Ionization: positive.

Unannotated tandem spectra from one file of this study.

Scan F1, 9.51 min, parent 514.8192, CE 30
strong (>30%): 143.0162 226.8540 329.2142 486.8230

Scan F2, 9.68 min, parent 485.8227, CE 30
strong (>30%): 226.8434 226.8593

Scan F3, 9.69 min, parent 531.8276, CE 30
strong (>30%): 105.0005 226.8538
medium (5-30%): 226.8380

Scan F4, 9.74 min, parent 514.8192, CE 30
strong (>30%): 226.8491 486.8250
medium (5-30%): 89.0056 115.0210 143.0162 329.2144

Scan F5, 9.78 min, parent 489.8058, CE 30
strong (>30%): 226.8512

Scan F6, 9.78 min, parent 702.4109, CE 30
strong (>30%): 226.8401 226.8583 702.4133
medium (5-30%): 89.0598

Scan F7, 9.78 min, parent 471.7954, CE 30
strong (>30%): 226.8515

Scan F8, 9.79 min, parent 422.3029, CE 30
strong (>30%): 226.8392 226.8454 226.8561 422.3031
medium (5-30%): 226.8432

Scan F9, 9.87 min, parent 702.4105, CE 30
strong (>30%): 702.4136
medium (5-30%): 89.0599 133.0859 226.8493

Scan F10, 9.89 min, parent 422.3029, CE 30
strong (>30%): 422.3030
medium (5-30%): 226.8448

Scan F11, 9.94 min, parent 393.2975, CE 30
strong (>30%): 113.0598 226.8522 393.2980
medium (5-30%): 114.0631 226.8353
